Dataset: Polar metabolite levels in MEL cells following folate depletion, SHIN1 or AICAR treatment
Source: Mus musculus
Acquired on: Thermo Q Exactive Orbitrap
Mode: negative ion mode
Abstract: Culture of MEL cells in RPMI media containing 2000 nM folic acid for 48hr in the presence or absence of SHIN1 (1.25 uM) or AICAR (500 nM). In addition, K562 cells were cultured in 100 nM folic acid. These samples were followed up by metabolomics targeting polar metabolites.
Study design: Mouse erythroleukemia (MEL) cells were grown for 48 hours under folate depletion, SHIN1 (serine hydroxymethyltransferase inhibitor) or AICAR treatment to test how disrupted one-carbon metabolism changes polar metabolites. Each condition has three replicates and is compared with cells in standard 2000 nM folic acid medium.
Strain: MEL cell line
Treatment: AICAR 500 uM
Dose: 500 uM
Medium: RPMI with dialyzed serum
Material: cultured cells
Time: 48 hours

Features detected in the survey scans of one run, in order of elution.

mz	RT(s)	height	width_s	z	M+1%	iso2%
209.068	125	1.2e5	14	-	-	-
150.067	126	1.1e6	19	-	-	-
95.025	126	8.1e5	16	-	-	-
111.056	126	7.7e5	10	-	-	-
177.078	126	7.2e5	20	-	-	-
107.025	126	6.9e5	19	-	-	-
121.041	126	6.8e5	20	-	-	-
138.067	126	6.5e5	19	-	-	-
97.041	126	6.3e5	14	-	-	-
125.035	126	5.6e5	20	-	-	-
216.089	126	5.5e5	22	-	-	-
201.078	126	5.0e5	22	-	-	-
160.051	126	5.0e5	22	-	-	-
113.035	126	4.1e5	22	-	-	-
228.089	126	3.9e5	22	-	-	-
137.035	126	3.7e5	22	-	-	-
140.046	126	3.7e5	10	-	-	-
193.073	126	3.6e5	16	-	-	-
174.067	126	3.5e5	22	-	-	-
178.062	126	3.5e5	22	-	-	-
133.041	126	3.4e5	22	-	-	-
165.078	126	3.3e5	16	-	-	-
164.046	126	3.1e5	22	-	-	-
203.094	126	3.0e5	22	-	-	-
146.036	126	2.9e5	22	-	-	-
191.094	126	2.9e5	19	-	-	-
141.067	126	2.7e5	20	-	-	-
207.088	126	2.5e5	20	-	-	-
176.083	126	2.3e5	20	-	-	-
180.078	126	2.3e5	19	-	-	-
154.062	126	2.2e5	20	-	-	-
150.031	126	2.0e5	22	-	-	-
220.084	126	1.8e5	17	-	-	-
218.104	126	1.7e5	23	-	-	-
192.089	126	1.7e5	20	-	-	-
168.078	126	1.6e5	20	-	-	-
234.099	126	1.4e5	20	-	-	-
125.012	126	1.4e5	7	-	-	-
117.046	126	1.4e5	23	-	-	-
227.105	126	1.4e5	20	-	-	-
223.083	126	1.0e5	16	-	-	-
182.057	126	9.9e4	13	-	-	-
281.041	126	9.0e4	6	-	-	-
168.030	128	8.6e5	7	-	-	-
189.078	128	8.4e5	20	1	7	-
92.025	128	6.0e5	16	-	-	-
82.030	128	5.3e5	10	-	-	-
127.051	128	4.0e5	13	-	-	-
152.046	128	3.9e5	22	-	-	-
285.025	128	3.7e5	10	-	-	-
174.040	128	3.0e5	7	-	-	-
204.089	128	2.7e5	20	-	-	-
191.057	128	2.5e5	22	-	-	-
96.057	128	2.3e5	14	-	-	-
138.031	128	2.1e5	23	-	-	-
240.160	128	1.7e5	11	-	-	-
115.051	128	1.6e5	22	-	-	-
147.056	128	1.6e5	20	-	-	-
149.035	128	1.6e5	23	-	-	-
203.057	128	1.5e5	26	-	-	-
98.036	128	1.5e5	19	-	-	-
94.030	128	1.5e5	23	-	-	-
126.031	128	1.4e5	24	-	-	-
176.057	128	1.3e5	23	-	-	-
211.024	128	1.2e5	16	-	-	-
105.046	129	1.0e6	19	-	-	-
110.036	129	8.4e5	13	-	-	-
202.073	129	6.2e5	22	-	-	-
166.062	129	5.6e5	20	-	-	-
149.047	129	5.2e5	20	-	-	-
205.073	129	3.2e5	22	-	-	-
243.100	129	3.0e5	22	-	-	-
230.104	129	2.9e5	22	-	-	-
164.083	129	2.6e5	19	-	-	-
319.118	129	2.6e5	10	-	-	-
162.078	129	2.6e5	20	-	-	-
232.084	129	2.3e5	22	-	-	-
229.134	129	2.1e5	14	-	-	-
176.046	129	1.7e5	23	-	-	-
192.078	129	1.6e5	23	-	-	-
172.051	129	1.5e5	23	-	-	-
370.108	129	1.4e5	7	-	-	-
238.035	129	1.4e5	16	-	-	-
206.068	129	9.7e4	22	-	-	-
175.062	131	1.1e6	22	-	-	-
157.052	131	1.1e6	22	-	-	-
133.052	131	1.1e6	22	-	-	-
124.051	131	9.8e5	20	-	-	-
162.067	131	9.3e5	20	1	8	-
118.041	131	9.1e5	22	-	-	-
72.993	131	7.3e5	9	-	-	-
186.078	131	6.5e5	22	-	-	-
187.062	131	5.8e5	22	-	-	-
133.014	131	5.6e5	9	-	-	-
144.056	131	5.0e5	22	-	-	-
116.025	131	4.9e5	20	-	-	-
161.047	131	4.7e5	22	-	-	-
135.056	131	3.9e5	22	-	-	-
190.073	131	3.8e5	22	-	-	-
185.083	131	3.6e5	23	-	-	-
173.047	131	3.6e5	22	-	-	-
183.067	131	2.8e5	22	-	-	-
255.100	131	2.7e5	22	-	-	-
174.078	131	2.5e5	22	-	-	-
213.089	131	2.2e5	20	-	-	-
237.089	131	2.1e5	20	-	-	-
257.115	131	2.0e5	22	-	-	-
246.099	131	2.0e5	23	-	-	-
219.088	131	2.0e5	22	-	-	-
137.047	131	2.0e5	23	-	-	-
169.052	131	1.9e5	22	-	-	-
188.094	131	1.7e5	24	-	-	-
213.078	131	1.6e5	23	-	-	-
230.067	131	1.5e5	22	-	-	-
267.100	131	1.5e5	22	-	-	-
190.062	131	1.5e5	23	-	-	-
167.057	131	1.5e5	23	-	-	-
119.061	131	1.4e5	16	-	-	-
179.094	131	1.4e5	19	-	-	-
107.038	131	1.3e5	13	-	-	-
269.115	131	1.3e5	24	-	-	-
231.100	131	1.3e5	23	-	-	-
282.111	131	1.3e5	22	-	-	-
231.088	131	1.3e5	24	-	-	-
217.084	131	1.2e5	23	-	-	-
143.082	131	1.2e5	17	-	-	-
115.030	131	1.2e5	17	-	-	-
125.072	131	1.2e5	13	-	-	-
258.099	131	1.2e5	27	-	-	-
314.015	131	1.2e5	9	-	-	-
137.055	131	1.2e5	16	-	-	-
122.072	131	1.1e5	16	-	-	-
137.072	131	1.1e5	17	-	-	-
273.110	131	1.1e5	19	-	-	-
259.094	131	1.1e5	26	-	-	-
151.070	131	1.0e5	14	-	-	-
160.071	131	9.7e4	14	-	-	-
260.115	131	9.4e4	11	-	-	-
254.104	131	9.0e4	22	-	-	-
164.057	131	8.6e4	9	-	-	-
170.072	131	8.6e4	11	-	-	-
147.067	132	8.1e5	22	-	-	-
173.009	132	7.7e5	9	-	-	-
146.072	132	4.9e5	20	-	-	-
172.063	132	4.6e5	22	-	-	-
203.019	132	3.5e5	16	-	-	-
198.041	132	3.0e5	35	-	-	-
156.057	132	2.5e5	20	-	-	-
142.041	132	1.8e5	20	-	-	-
123.067	132	1.8e5	20	-	-	-
229.084	132	1.7e5	22	-	-	-
201.089	132	1.3e5	23	-	-	-
259.045	133	1.0e6	10	1	11	-
228.051	133	9.0e5	7	-	-	-
489.088	133	7.5e5	9	1	25	-
264.998	133	6.6e5	7	-	-	-
187.007	133	6.4e5	7	-	-	-
198.078	133	5.8e5	22	-	-	-
448.307	133	4.3e5	10	-	-	-
210.078	133	3.7e5	22	-	-	-
113.061	133	3.6e5	7	-	-	-
515.084	133	3.6e5	9	-	-	-
227.019	133	2.5e5	13	-	-	-
265.157	133	2.1e5	13	-	-	-
239.105	133	1.8e5	23	-	-	-
284.041	133	1.7e5	10	-	-	-
275.040	133	1.6e5	9	-	-	-
254.115	133	1.5e5	23	-	-	-
185.118	133	1.1e5	19	-	-	-
958.521	133	1.1e5	24	1	87	-
233.030	133	1.0e5	7	-	-	-
225.051	133	1.0e5	13	-	-	-
328.067	133	9.7e4	22	-	-	-
159.102	133	8.6e4	9	-	-	-
346.041	135	1.1e6	7	-	-	-
289.056	135	9.9e5	7	1	10	-
82.041	135	8.1e5	20	-	-	-
128.035	135	6.6e5	10	-	-	-
196.025	135	5.9e5	13	-	-	-
113.012	135	5.8e5	7	-	-	-
81.046	135	5.6e5	19	-	-	-
135.067	135	5.6e5	20	-	-	-
453.105	135	5.3e5	7	-	-	-
283.046	135	5.2e5	9	-	-	-
171.102	135	5.0e5	7	-	-	-
108.020	135	4.7e5	22	-	-	-
183.102	135	4.6e5	7	-	-	-
134.072	135	4.0e5	20	-	-	-
111.020	135	4.0e5	23	-	-	-
108.057	135	3.8e5	22	-	-	-
184.062	135	3.7e5	22	-	-	-
157.087	135	3.6e5	7	-	-	-
210.041	135	3.4e5	16	-	-	-
244.046	135	3.3e5	7	-	-	-
225.089	135	3.2e5	22	-	-	-
161.083	135	2.9e5	23	-	-	-
104.025	135	2.7e5	22	-	-	-
211.036	135	2.5e5	7	-	-	-
169.062	135	2.5e5	7	-	-	-
151.062	135	2.4e5	22	-	-	-
